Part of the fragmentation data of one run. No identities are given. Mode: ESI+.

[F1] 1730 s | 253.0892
99.0522 ... 257 | 109.0859 ... 485 | 127.0533 ... 201 | 133.1161 ... 305 | 139.1827 ... 355 | 141.1331 ... 455 | 147.0628 ... 447 | 151.0421 ... 756 | 165.0662 ... 287 | 169.0405 ... 592 | 175.0792 ... 1969 | 177.0314 ... 2171 | 180.1771 ... 263 | 189.1926 ... 477 | 191.1266 ... 209 | 192.9632 ... 4624 | 194.9823 ... 6860 | 197.1282 ... 1016 | 207.2157 ... 627 | 209.2017 ... 299 | 211.1027 ... 9740 | 217.1381 ... 1605 | 225.2148 ... 415 | 235.2583 ... 9999 | 236.2090 ... 945

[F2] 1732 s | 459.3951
169.0551 ... 651 | 211.1923 ... 623 | 249.0829 ... 833 | 252.8562 ... 553 | 271.2457 ... 841 | 281.2240 ... 716 | 286.1159 ... 653 | 294.9836 ... 1261 | 311.1501 ... 1656 | 317.0970 ... 842 | 323.2339 ... 1062 | 339.1629 ... 943 | 347.2962 ... 1394 | 348.3504 ... 578 | 353.2301 ... 638 | 355.1968 ... 618 | 361.3338 ... 1574 | 385.3690 ... 1503 | 387.1887 ... 669 | 395.9256 ... 711 | 399.2271 ... 4971 | 401.2002 ... 1311 | 403.1918 ... 9999 | 414.9855 ... 1534 | 416.3050 ... 1107 | 423.1404 ... 898 | 424.3096 ... 588 | 428.3825 ... 1000 | 429.3629 ... 1347 | 431.4318 ... 916 | 432.3103 ... 1075 | 441.3168 ... 9392 | 442.4362 ... 6189 | 443.2426 ... 673 | 450.2354 ... 1604 | 450.8800 ... 712

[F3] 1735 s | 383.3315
122.9511 ... 347 | 137.1692 ... 579 | 145.1249 ... 455 | 149.1260 ... 609 | 161.1935 ... 509 | 163.0896 ... 487 | 177.0443 ... 772 | 179.2145 ... 623 | 191.0927 ... 506 | 199.0737 ... 526 | 201.1880 ... 541 | 203.1779 ... 879 | 207.1467 ... 914 | 213.1618 ... 662 | 215.1551 ... 746 | 224.7824 ... 424 | 243.2033 ... 846 | 251.2164 ... 341 | 253.2058 ... 768 | 257.2025 ... 1171 | 259.1038 ... 422 | 271.2743 ... 2280 | 283.1970 ... 280 | 287.2817 ... 309 | 295.2530 ... 312 | 298.0357 ... 452 | 301.1331 ... 739 | 307.2989 ... 351 | 320.3001 ... 327 | 323.3363 ... 4371 | 325.2488 ... 859 | 327.2312 ... 1013 | 347.2502 ... 1046 | 355.3802 ... 332 | 365.3896 ... 9999 | 380.1977 ... 281

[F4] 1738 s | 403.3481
175.0436 ... 216 | 176.1396 ... 431 | 201.2159 ... 242 | 218.1730 ... 242 | 219.2013 ... 224 | 254.2402 ... 348 | 257.2070 ... 272 | 258.1805 ... 343 | 259.1705 ... 495 | 272.2202 ... 354 | 273.1713 ... 272 | 276.1649 ... 227 | 284.2681 ... 248 | 325.3549 ... 209 | 343.3039 ... 282 | 356.2068 ... 287 | 357.3166 ... 403 | 365.3196 ... 438 | 366.3813 ... 1714 | 367.3067 ... 6030 | 383.3305 ... 320 | 384.3092 ... 3542 | 385.3485 ... 9999

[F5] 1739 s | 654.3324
215.1795 ... 2654 | 311.3817 ... 1456 | 359.3873 ... 1331 | 371.2852 ... 1466 | 379.1800 ... 2220 | 384.1259 ... 1388 | 390.1022 ... 1961 | 394.1176 ... 1769 | 428.2763 ... 2864 | 431.1646 ... 3035 | 442.1720 ... 3527 | 446.4865 ... 3382 | 471.8839 ... 3172 | 485.1877 ... 2658 | 487.2826 ... 1654 | 498.3377 ... 2660 | 500.0063 ... 3657 | 508.2055 ... 2328 | 524.1428 ... 2096 | 541.5112 ... 1504 | 558.9387 ... 1629 | 564.1851 ... 3254 | 567.1470 ... 2203 | 569.8285 ... 2038 | 577.2083 ... 2877 | 580.1976 ... 3044 | 594.3740 ... 3868 | 597.6896 ... 2430 | 598.3846 ... 5979 | 609.1207 ... 1807 | 611.1838 ... 1365 | 619.0366 ... 1562 | 635.9324 ... 1739 | 636.6573 ... 9999 | 637.6084 ... 4700 | 645.5034 ... 3220

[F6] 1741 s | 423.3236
110.0305 ... 335 | 151.1417 ... 337 | 157.0710 ... 416 | 239.2160 ... 257 | 241.1849 ... 529 | 249.2349 ... 270 | 261.0525 ... 412 | 271.2513 ... 348 | 283.2805 ... 357 | 285.0555 ... 373 | 311.3183 ... 626 | 315.1233 ... 425 | 321.2798 ... 551 | 326.9420 ... 421 | 335.6554 ... 509 | 338.8311 ... 654 | 341.0205 ... 345 | 357.1498 ... 270 | 360.1087 ... 650 | 361.3784 ... 303 | 363.3258 ... 2629 | 365.4291 ... 350 | 367.3394 ... 1003 | 377.0533 ... 892 | 380.2843 ... 588 | 381.2986 ... 622 | 382.3372 ... 4287 | 384.7652 ... 525 | 387.3264 ... 1376 | 391.4368 ... 472 | 395.9410 ... 514 | 404.6571 ... 1982 | 405.3546 ... 9999 | 406.1987 ... 3136 | 414.8701 ... 2627 | 421.2626 ... 314

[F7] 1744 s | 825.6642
184.1764 ... 245 | 185.0150 ... 262 | 423.2916 ... 4926 | 424.3496 ... 9999 | 425.3024 ... 5434 | 451.4904 ... 307 | 463.0482 ... 209 | 473.5206 ... 296 | 487.4532 ... 246 | 531.5087 ... 223 | 540.3652 ... 208 | 565.4303 ... 206 | 597.4536 ... 236 | 611.5037 ... 279 | 640.5513 ... 328 | 645.6763 ... 203 | 680.9614 ... 230 | 701.5814 ... 281 | 723.5723 ... 207 | 726.4388 ... 216 | 727.7456 ... 253 | 738.6941 ... 223 | 740.4974 ... 298 | 765.6313 ... 691 | 766.6661 ... 1893 | 767.5089 ... 543 | 768.2257 ... 203 | 769.5304 ... 269 | 781.5265 ... 311 | 782.7350 ... 654 | 804.3799 ... 331 | 807.5842 ... 2178

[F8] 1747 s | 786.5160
183.9412 ... 9999 | 184.9483 ... 746 | 303.1992 ... 401 | 350.0802 ... 739 | 385.6640 ... 480 | 439.1104 ... 496 | 450.2674 ... 612 | 473.3596 ... 303 | 502.2838 ... 728 | 503.3010 ... 1218 | 506.9282 ... 303 | 522.3597 ... 436 | 524.5541 ... 477 | 536.3668 ... 385 | 568.2658 ... 3304 | 601.5153 ... 830 | 614.5902 ... 652 | 643.3677 ... 479 | 649.4993 ... 409 | 674.5426 ... 319 | 683.5029 ... 302 | 688.5875 ... 517 | 698.4937 ... 658 | 699.6151 ... 666 | 701.5844 ... 743 | 704.8320 ... 519 | 708.2772 ... 448 | 724.7019 ... 395 | 726.5450 ... 293 | 727.5017 ... 851 | 742.3207 ... 1058 | 754.4677 ... 438 | 757.4396 ... 627 | 759.0125 ... 665 | 768.4332 ... 4216 | 769.6005 ... 1092

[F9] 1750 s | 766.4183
95.0006 ... 263 | 106.8782 ... 320 | 124.9996 ... 402 | 133.0852 ... 398 | 144.0714 ... 258 | 146.9816 ... 814 | 181.8233 ... 382 | 184.0730 ... 9999 | 199.1697 ... 273 | 199.8521 ... 275 | 327.1747 ... 1398 | 328.1077 ... 268 | 328.1754 ... 944 | 376.9050 ... 332 | 399.9148 ... 259 | 583.4360 ... 460 | 665.7499 ... 428 | 668.4729 ... 2568

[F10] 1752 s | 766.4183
184.0835 ... 1467 | 366.1658 ... 454 | 481.4483 ... 443 | 482.4120 ... 4248 | 548.2347 ... 2636 | 557.3654 ... 336 | 566.5125 ... 676 | 581.4622 ... 443 | 583.7574 ... 422 | 604.5107 ... 373 | 625.3273 ... 812 | 638.5808 ... 506 | 642.4652 ... 340 | 649.4666 ... 430 | 667.5284 ... 735 | 668.5438 ... 9999 | 669.4808 ... 336 | 690.2666 ... 703 | 705.7654 ... 703 | 706.5940 ... 498 | 707.4741 ... 5693 | 708.5551 ... 1542 | 710.5083 ... 557 | 721.5187 ... 465 | 722.5552 ... 1031 | 723.7764 ... 1034 | 725.5643 ... 423 | 727.4150 ... 357 | 730.4299 ... 1401 | 731.4036 ... 685 | 735.4142 ... 636 | 747.7673 ... 1413 | 748.4827 ... 4865 | 749.6104 ... 8046 | 750.5394 ... 367 | 757.5067 ... 688

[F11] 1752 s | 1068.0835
112.0757 ... 9999 | 559.0507 ... 206 | 576.0818 ... 3227 | 604.0763 ... 7055

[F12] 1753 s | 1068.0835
576.0679 ... 3606 | 604.0227 ... 9999 | 1050.2465 ... 556 | 1051.1619 ... 1051 | 1068.0684 ... 1709

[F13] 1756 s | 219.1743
113.0956 ... 1081 | 121.1400 ... 1847 | 135.1154 ... 787 | 137.1526 ... 1942 | 141.0643 ... 812 | 145.0281 ... 4665 | 150.1457 ... 613 | 155.0852 ... 629 | 163.1864 ... 4636 | 177.1985 ... 1233 | 183.1459 ... 537 | 189.2404 ... 911 | 191.0674 ... 3596 | 201.1074 ... 9999 | 202.1028 ... 2335 | 203.1490 ... 2912

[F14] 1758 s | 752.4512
152.0066 ... 1121 | 184.0732 ... 452 | 185.0938 ... 500 | 219.1741 ... 1333 | 220.1776 ... 777 | 241.1557 ... 404 | 242.1592 ... 232 | 314.1110 ... 4283 | 315.1143 ... 2461 | 316.1170 ... 195 | 370.1737 ... 1375 | 371.1769 ... 1203 | 372.1790 ... 166 | 532.2775 ... 1716 | 533.2806 ... 3968 | 534.2834 ... 939 | 562.2507 ... 250 | 588.3334 ... 114 | 589.3420 ... 366 | 752.4530 ... 9999

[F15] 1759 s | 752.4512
314.0486 ... 3528 | 315.0921 ... 2368 | 316.0599 ... 264 | 370.1500 ... 1080 | 371.1838 ... 696 | 532.3229 ... 5108 | 533.3080 ... 9999 | 534.2742 ... 1824 | 589.4397 ... 991 | 752.4592 ... 7831

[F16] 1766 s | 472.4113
208.0835 ... 517 | 212.0739 ... 329 | 245.0029 ... 368 | 255.7647 ... 406 | 311.3648 ... 435 | 329.1391 ... 1888 | 340.1620 ... 705 | 353.9163 ... 567 | 355.1518 ... 649 | 364.2032 ... 460 | 374.1866 ... 336 | 386.4309 ... 678 | 387.2930 ... 601 | 392.4223 ... 405 | 398.4038 ... 1124 | 407.9637 ... 372 | 409.2820 ... 694 | 410.1506 ... 408 | 410.8217 ... 355 | 412.3546 ... 2273 | 413.1750 ... 1019 | 414.2270 ... 567 | 416.1227 ... 317 | 417.4058 ... 1738 | 426.3758 ... 1915 | 428.2148 ... 681 | 429.0432 ... 655 | 431.2615 ... 919 | 433.8085 ... 754 | 435.5246 ... 588 | 437.0061 ... 751 | 440.7313 ... 611 | 445.2200 ... 716 | 454.3318 ... 9999 | 455.2834 ... 4421 | 463.1381 ... 580

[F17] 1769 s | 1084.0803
301.9333 ... 1213 | 479.1503 ... 2000 | 505.1728 ... 1808 | 603.0519 ... 6390 | 712.2594 ... 2631 | 713.3340 ... 1633 | 800.2450 ... 1868 | 886.3190 ... 2095 | 904.7446 ... 2227 | 959.3953 ... 2198 | 964.4182 ... 6424 | 997.5892 ... 3644 | 1003.7488 ... 5094 | 1010.2159 ... 1201 | 1012.0695 ... 3885 | 1022.1682 ... 3066 | 1024.3947 ... 6032 | 1028.2677 ... 2458 | 1030.4749 ... 2136 | 1036.9250 ... 3522 | 1037.7467 ... 4141 | 1041.0784 ... 3870 | 1051.0917 ... 1444 | 1055.0597 ... 4865 | 1058.0098 ... 2119 | 1066.3687 ... 9999

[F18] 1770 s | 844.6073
184.0576 ... 933 | 659.6447 ... 1363 | 757.6671 ... 258 | 785.6174 ... 1465 | 790.7709 ... 255 | 801.6600 ... 208 | 808.6316 ... 1405 | 826.6398 ... 9999

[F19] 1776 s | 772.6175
177.0213 ... 204 | 183.9885 ... 2500 | 341.3813 ... 290 | 385.3534 ... 246 | 503.2604 ... 303 | 554.3290 ... 433 | 667.5320 ... 303 | 712.4764 ... 324 | 713.6074 ... 1194 | 754.6658 ... 904 | 755.6121 ... 9999

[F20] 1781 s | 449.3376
123.0553 ... 538 | 125.0904 ... 852 | 165.0511 ... 722 | 165.9412 ... 526 | 184.0190 ... 748 | 190.1195 ... 718 | 210.0152 ... 600 | 242.8714 ... 1278 | 251.0779 ... 590 | 255.0786 ... 1410 | 267.0993 ... 509 | 277.8987 ... 709 | 291.9595 ... 563 | 309.1674 ... 899 | 323.8058 ... 504 | 330.1843 ... 543 | 331.0703 ... 1077 | 335.0723 ... 739 | 340.2945 ... 715 | 344.2245 ... 1182 | 347.2435 ... 2019 | 349.1917 ... 1053 | 359.2108 ... 505 | 364.3720 ... 604 | 371.1705 ... 915 | 383.8568 ... 1500 | 391.0275 ... 1347 | 393.4542 ... 563 | 403.4407 ... 1336 | 407.9192 ... 1690 | 413.1558 ... 1770 | 417.1426 ... 769 | 421.3928 ... 720 | 431.3096 ... 9999 | 432.3369 ... 3472 | 435.3742 ... 801

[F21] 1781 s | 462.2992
120.9821 ... 964 | 121.9775 ... 295 | 137.0010 ... 3869 | 138.9928 ... 1306 | 148.9884 ... 244 | 162.0088 ... 9110 | 163.0040 ... 2546 | 178.0274 ... 9999 | 179.0351 ... 5165 | 179.9953 ... 202

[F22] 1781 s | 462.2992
120.9548 ... 300 | 136.8859 ... 1839 | 161.9365 ... 3366 | 162.9667 ... 308 | 177.9135 ... 9999 | 178.9589 ... 1106 | 444.3510 ... 319 | 445.3441 ... 213

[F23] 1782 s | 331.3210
75.0579 ... 1550 | 82.9317 ... 294 | 93.0526 ... 2856 | 107.0550 ... 509 | 108.1264 ... 356 | 113.1189 ... 327 | 137.0940 ... 383 | 173.0143 ... 257 | 176.9395 ... 381 | 185.2399 ... 814 | 198.0738 ... 521 | 203.1259 ... 2352 | 211.1219 ... 373 | 228.0984 ... 416 | 229.8526 ... 295 | 242.2079 ... 238 | 245.9959 ... 240 | 248.9533 ... 440 | 252.9918 ... 3322 | 255.0632 ... 1395 | 271.0973 ... 766 | 275.1759 ... 739 | 285.2285 ... 449 | 286.9874 ... 790 | 287.9186 ... 316 | 303.2797 ... 296 | 313.3357 ... 9999 | 314.1740 ... 345

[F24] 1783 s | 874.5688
183.9773 ... 500 | 508.4493 ... 1195 | 510.8993 ... 240 | 590.4275 ... 705 | 592.4193 ... 315 | 601.5237 ... 202 | 614.6165 ... 208 | 638.4007 ... 229 | 640.6881 ... 222 | 656.5651 ... 282 | 674.7295 ... 453 | 689.6714 ... 2988 | 691.5568 ... 555 | 710.8009 ... 226 | 730.6903 ... 236 | 766.3634 ... 207 | 776.8004 ... 235 | 787.5059 ... 880 | 788.5488 ... 223 | 814.9200 ... 432 | 815.6132 ... 3171 | 824.7362 ... 506 | 830.5675 ... 616 | 831.5420 ... 232 | 838.6355 ... 1640 | 842.5483 ... 320 | 843.5620 ... 270 | 856.6093 ... 9999 | 857.6682 ... 619 | 858.7456 ... 275 | 874.5620 ... 3757

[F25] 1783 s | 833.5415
163.1120 ... 635 | 184.0730 ... 9999 | 185.0767 ... 1223 | 186.0779 ... 208 | 219.1742 ... 2649 | 334.1783 ... 379 | 552.3421 ... 1492 | 746.4839 ... 296 | 770.5091 ... 1705

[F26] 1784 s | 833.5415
184.0624 ... 2690 | 185.0551 ... 1338 | 459.2330 ... 705 | 483.4947 ... 1598 | 495.2520 ... 762 | 497.3121 ... 686 | 515.0934 ... 1740 | 552.5194 ... 2417 | 553.6072 ... 664 | 567.2906 ... 681 | 638.7095 ... 639 | 648.5430 ... 2029 | 691.9021 ... 862 | 698.7838 ... 1186 | 703.7068 ... 2607 | 704.5107 ... 7952 | 710.3785 ... 684 | 742.4951 ... 1904 | 746.5043 ... 3948 | 759.2683 ... 1004 | 760.6136 ... 1212 | 770.5873 ... 7455 | 771.5120 ... 791 | 773.9069 ... 2222 | 774.6270 ... 4423 | 775.9420 ... 993 | 777.3964 ... 1202 | 778.0275 ... 653 | 789.5953 ... 2679 | 790.6375 ... 745 | 797.7183 ... 1992 | 799.7312 ... 1125 | 815.6173 ... 9999 | 818.2966 ... 1214 | 828.3379 ... 590 | 831.0122 ... 933

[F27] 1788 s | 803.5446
184.0305 ... 2334 | 185.0753 ... 884 | 307.0482 ... 295 | 311.0355 ... 283 | 339.3665 ... 253 | 375.1707 ... 344 | 413.2983 ... 3120 | 462.4211 ... 338 | 491.3550 ... 385 | 510.3741 ... 301 | 519.3068 ... 2827 | 521.3963 ... 439 | 545.3922 ... 272 | 568.9493 ... 271 | 585.3358 ... 559 | 618.5332 ... 333 | 623.5021 ... 282 | 627.6140 ... 394 | 646.3887 ... 307 | 663.4479 ... 337 | 679.4817 ... 933 | 685.6346 ... 341 | 699.3966 ... 551 | 705.4727 ... 1799 | 712.9763 ... 550 | 714.5457 ... 484 | 743.4984 ... 477 | 744.4613 ... 2634 | 745.3796 ... 313 | 747.4489 ... 408 | 760.2908 ... 1161 | 767.6960 ... 754 | 768.4021 ... 420 | 785.4878 ... 5126 | 786.4080 ... 835 | 803.5537 ... 9999

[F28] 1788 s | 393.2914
91.0320 ... 290 | 95.0859 ... 696 | 109.1009 ... 405 | 130.8442 ... 248 | 149.0232 ... 9999 | 150.0266 ... 9369 | 151.0278 ... 4616 | 155.0109 ... 345 | 167.0300 ... 299 | 217.0178 ... 1803 | 245.1474 ... 299 | 263.7356 ... 328 | 266.7453 ... 332 | 295.3223 ... 499 | 357.2150 ... 280

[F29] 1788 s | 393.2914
113.1089 ... 2925 | 114.1290 ... 1525 | 115.0601 ... 502 | 148.9796 ... 7104 | 149.9518 ... 5331 | 150.9650 ... 3630 | 167.0735 ... 1472 | 168.1112 ... 895 | 168.9916 ... 787 | 261.1950 ... 1216 | 262.1709 ... 1944 | 263.1338 ... 2052 | 279.1331 ... 2065 | 280.1025 ... 7695 | 281.0972 ... 9999 | 301.1678 ... 312 | 319.2523 ... 485 | 333.1648 ... 238 | 335.2568 ... 338 | 347.2854 ... 578 | 349.2318 ... 247 | 350.9678 ... 355 | 352.2087 ... 357 | 374.6640 ... 390 | 375.2911 ... 2075 | 376.1866 ... 579 | 384.9082 ... 239

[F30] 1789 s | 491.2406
100.1122 ... 243 | 207.9756 ... 395 | 208.9837 ... 486 | 223.9781 ... 772 | 224.9788 ... 9999 | 487.2092 ... 1106 | 489.2242 ... 3808 | 491.2398 ... 6161

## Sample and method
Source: Homo sapiens
Instrument: LTQ Orbitrap Velos
Run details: treatment: mock infection; strain: Calu-3; time: 7 h; material: cultured lung cells, lipid extract; extract: MPLEx chloroform/methanol, organic phase (lipids); method: lipidomics LC-MS/MS, positive mode, C18 column, LTQ Orbitrap Velos
Title: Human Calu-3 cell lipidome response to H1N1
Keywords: omics, lipidomics, H7N9
